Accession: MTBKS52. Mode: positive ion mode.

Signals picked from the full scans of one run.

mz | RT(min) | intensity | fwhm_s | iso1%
102.091 | 10.25 | 1.7e1 | 10 | -
138.971 | 10.25 | 1.0e1 | 5 | -
154.993 | 10.26 | 3.0e1 | 3 | -
111.983 | 10.27 | 1.9e1 | 8 | -
505.270 | 10.27 | 7.1e0 | 4 | -
337.246 | 10.28 | 3.1e1 | 5 | -
143.957 | 10.28 | 2.1e1 | 6 | -
112.515 | 10.28 | 1.8e1 | 6 | -
258.894 | 10.28 | 1.5e1 | 4 | -
142.994 | 10.28 | 7.1e0 | 4 | -
346.300 | 10.29 | 4.0e1 | 4 | -
135.115 | 10.29 | 1.7e1 | 5 | -
404.341 | 10.29 | 1.5e1 | 6 | -
185.986 | 10.29 | 1.3e1 | 7 | -
100.009 | 10.29 | 8.1e0 | 3 | -
137.992 | 10.29 | 7.1e0 | 6 | -
360.314 | 10.30 | 3.4e1 | 4 | -
171.992 | 10.30 | 1.3e1 | 3 | -
297.244 | 10.30 | 9.1e0 | 6 | -
209.191 | 10.30 | 8.1e0 | 2 | -
186.961 | 10.31 | 4.8e1 | 10 | -
158.004 | 10.31 | 9.5e0 | 4 | -
117.964 | 10.32 | 1.3e1 | 9 | -
706.852 | 10.32 | 1.8e1 | 4 | -
113.016 | 10.32 | 1.8e1 | 13 | -
335.263 | 10.33 | 5.4e1 | 6 | -
677.374 | 10.33 | 3.6e1 | 5 | -
515.332 | 10.33 | 2.9e1 | 5 | -
243.215 | 10.33 | 2.2e1 | 3 | -
368.648 | 10.33 | 1.9e1 | 5 | -
113.012 | 10.33 | 1.4e1 | 5 | -
705.322 | 10.34 | 3.9e1 | 4 | -
139.985 | 10.34 | 2.8e1 | 3 | -
571.239 | 10.34 | 2.7e1 | 6 | -
704.326 | 10.34 | 2.6e1 | 2 | 84
781.293 | 10.34 | 1.3e1 | 5 | -
702.347 | 10.35 | 9.1e0 | 4 | -
185.991 | 10.38 | 7.1e0 | 6 | -
130.969 | 10.38 | 3.6e1 | 8 | -
241.882 | 10.40 | 2.4e1 | 4 | -
102.093 | 10.40 | 1.8e1 | 5 | -
404.337 | 10.40 | 1.5e1 | 5 | -
390.318 | 10.41 | 1.7e1 | 3 | -
143.958 | 10.42 | 3.0e1 | 8 | -
156.964 | 10.42 | 1.1e1 | 5 | -
243.883 | 10.42 | 9.9e0 | 5 | -
184.987 | 10.43 | 3.1e1 | 17 | -
111.981 | 10.43 | 2.3e1 | 8 | -
112.519 | 10.43 | 1.4e1 | 11 | -
241.889 | 10.46 | 2.3e1 | 5 | -
140.994 | 10.47 | 1.9e1 | 12 | -
158.002 | 10.47 | 1.6e1 | 4 | -
339.287 | 10.48 | 7.1e0 | 5 | -
452.246 | 10.49 | 2.2e1 | 5 | -
258.884 | 10.49 | 1.5e1 | 4 | -
617.241 | 10.49 | 1.3e1 | 4 | -
101.073 | 10.49 | 1.2e1 | 6 | -
144.986 | 10.49 | 1.1e1 | 4 | -
169.982 | 10.50 | 1.2e1 | 4 | -
618.237 | 10.50 | 8.7e0 | 3 | -
139.990 | 10.52 | 3.4e1 | 9 | -
112.517 | 10.54 | 1.7e1 | 10 | -
165.984 | 10.55 | 1.5e1 | 8 | -
100.509 | 10.57 | 3.5e1 | 76 | -
144.982 | 10.57 | 8.1e0 | 4 | -
101.508 | 10.58 | 8.1e0 | 6 | -
102.089 | 10.59 | 9.1e0 | 4 | -
368.143 | 10.60 | 4.2e1 | 3 | -
130.970 | 10.60 | 3.7e1 | 6 | -
498.305 | 10.60 | 1.1e1 | 6 | -
568.234 | 10.60 | 9.1e0 | 4 | -
426.266 | 10.60 | 8.1e0 | 4 | -
677.390 | 10.60 | 2.5e1 | 4 | -
243.209 | 10.60 | 2.3e1 | 5 | -
366.649 | 10.60 | 1.3e1 | 5 | -
117.964 | 10.60 | 1.2e1 | 3 | -
114.972 | 10.60 | 1.1e1 | 19 | -
185.984 | 10.60 | 1.0e1 | 3 | -
102.093 | 10.60 | 9.1e0 | 7 | -
705.335 | 10.61 | 5.7e1 | 3 | -
497.314 | 10.61 | 4.0e1 | 5 | -
659.361 | 10.61 | 3.9e1 | 3 | -
241.886 | 10.61 | 2.5e1 | 4 | -
708.423 | 10.61 | 1.3e1 | 4 | -
678.378 | 10.61 | 1.2e1 | 4 | -
293.214 | 10.62 | 1.6e1 | 5 | -
309.210 | 10.62 | 1.6e1 | 3 | -
145.932 | 10.62 | 1.3e1 | 6 | -
111.983 | 10.63 | 1.9e1 | 7 | -
113.017 | 10.65 | 1.9e1 | 14 | -
648.188 | 10.65 | 1.5e1 | 5 | -
186.963 | 10.65 | 4.8e1 | 5 | -
139.991 | 10.65 | 3.6e1 | 10 | -
145.926 | 10.66 | 8.7e0 | 4 | -
126.965 | 10.66 | 8.1e0 | 5 | -
130.008 | 10.66 | 7.1e0 | 4 | -
112.520 | 10.67 | 1.3e1 | 7 | -
101.073 | 10.68 | 9.8e0 | 3 | -
115.966 | 10.69 | 2.8e1 | 3 | 11
169.975 | 10.70 | 1.4e1 | 10 | -
100.009 | 10.70 | 1.1e1 | 13 | -
286.124 | 10.72 | 9.1e0 | 4 | -
492.264 | 10.73 | 2.9e1 | 4 | -
412.207 | 10.73 | 2.0e1 | 5 | -
125.966 | 10.73 | 8.1e0 | 6 | -
156.957 | 10.73 | 8.1e0 | 4 | -
452.243 | 10.74 | 3.1e1 | 3 | -
286.618 | 10.74 | 1.9e1 | 4 | -
184.987 | 10.75 | 2.5e1 | 10 | -
158.005 | 10.76 | 1.6e1 | 8 | -
112.518 | 10.76 | 1.6e1 | 5 | -
117.962 | 10.77 | 1.4e1 | 5 | -
139.990 | 10.78 | 4.7e1 | 5 | -
303.890 | 10.78 | 9.1e0 | 4 | -
130.009 | 10.78 | 7.4e0 | 6 | -
223.983 | 10.80 | 7.1e0 | 6 | -
143.959 | 10.81 | 2.4e1 | 4 | -
130.967 | 10.82 | 3.5e1 | 24 | -
169.977 | 10.82 | 1.5e1 | 7 | -
111.981 | 10.82 | 1.9e1 | 5 | -
112.961 | 10.82 | 1.7e1 | 4 | -
186.961 | 10.83 | 4.8e1 | 9 | -
242.888 | 10.84 | 7.1e0 | 4 | -
117.956 | 10.85 | 1.4e1 | 5 | -
520.271 | 10.86 | 5.7e1 | 5 | -
521.265 | 10.86 | 1.3e1 | 6 | -
101.071 | 10.86 | 9.1e0 | 8 | -
128.951 | 10.87 | 4.4e1 | 7 | -
128.954 | 10.87 | 4.2e1 | 9 | -
112.963 | 10.87 | 1.3e1 | 3 | -
137.968 | 10.88 | 1.1e1 | 8 | -
303.896 | 10.89 | 8.7e0 | 3 | -
159.967 | 10.90 | 1.1e1 | 3 | -
153.991 | 10.90 | 7.1e0 | 11 | -
110.521 | 10.91 | 8.8e0 | 3 | -
114.974 | 10.92 | 9.1e0 | 9 | -
139.991 | 10.93 | 4.5e1 | 8 | -
241.890 | 10.93 | 2.7e1 | 3 | -
100.013 | 10.94 | 1.5e1 | 7 | -
182.986 | 10.95 | 2.9e1 | 10 | -
111.518 | 10.95 | 2.5e1 | 6 | -
142.992 | 10.95 | 8.7e0 | 4 | -
128.951 | 10.97 | 3.2e1 | 4 | -
184.983 | 10.97 | 2.8e1 | 13 | -
102.091 | 10.98 | 1.4e1 | 7 | -
163.998 | 10.98 | 8.1e0 | 5 | -
331.134 | 10.98 | 1.7e1 | 5 | -
140.998 | 10.98 | 1.5e1 | 6 | -
279.229 | 10.99 | 1.5e1 | 5 | -
101.507 | 10.99 | 9.3e0 | 4 | -
130.009 | 10.99 | 8.1e0 | 5 | -
143.957 | 11.00 | 2.7e1 | 4 | -
578.273 | 11.01 | 1.2e1 | 3 | -
775.418 | 11.01 | 1.1e1 | 4 | -
595.289 | 11.02 | 2.0e1 | 7 | -
117.953 | 11.03 | 1.0e1 | 3 | -
185.983 | 11.03 | 8.1e0 | 6 | -
577.280 | 11.04 | 3.6e1 | 6 | -
139.988 | 11.05 | 3.7e1 | 21 | -
201.008 | 11.05 | 1.1e1 | 6 | -
430.890 | 11.05 | 1.1e1 | 4 | -
113.015 | 11.06 | 1.9e1 | 20 | -
113.010 | 11.07 | 1.8e1 | 5 | -
158.006 | 11.07 | 1.5e1 | 3 | -
337.278 | 11.07 | 1.1e1 | 1 | -
128.952 | 11.09 | 3.4e1 | 28 | -
111.980 | 11.09 | 1.1e1 | 4 | -
130.969 | 11.11 | 3.5e1 | 8 | -
112.961 | 11.12 | 1.6e1 | 7 | -
142.962 | 11.12 | 1.3e1 | 7 | -
114.013 | 11.12 | 7.1e0 | 7 | -
101.505 | 11.14 | 9.1e0 | 4 | -
110.517 | 11.15 | 9.1e0 | 5 | -
527.244 | 11.16 | 4.4e1 | 5 | -
1009.523 | 11.16 | 2.6e1 | 4 | -
300.976 | 11.16 | 1.6e1 | 5 | -
558.176 | 11.17 | 4.8e1 | 7 | -
467.123 | 11.17 | 2.0e1 | 4 | -
259.209 | 11.17 | 1.6e1 | 5 | -
130.013 | 11.17 | 9.1e0 | 7 | -
101.511 | 11.17 | 8.1e0 | 5 | -
470.246 | 11.18 | 1.7e1 | 6 | -
112.514 | 11.19 | 1.8e1 | 7 | -
302.989 | 11.19 | 8.1e0 | 6 | -
140.995 | 11.20 | 2.6e1 | 7 | -
142.990 | 11.20 | 8.1e0 | 6 | -
143.961 | 11.21 | 2.7e1 | 11 | -
291.194 | 11.21 | 2.5e1 | 5 | -
534.214 | 11.21 | 8.1e0 | 4 | -
186.962 | 11.23 | 3.5e1 | 5 | -
111.980 | 11.23 | 2.2e1 | 9 | -
775.434 | 11.23 | 1.7e1 | 4 | -
130.965 | 11.24 | 3.1e1 | 3 | -
169.979 | 11.24 | 1.7e1 | 6 | -
184.988 | 11.26 | 3.4e1 | 12 | -
102.093 | 11.26 | 1.5e1 | 4 | -
153.981 | 11.26 | 1.0e1 | 5 | -
163.987 | 11.26 | 8.1e0 | 5 | -
182.981 | 11.27 | 2.6e1 | 4 | -
158.003 | 11.27 | 1.6e1 | 6 | -
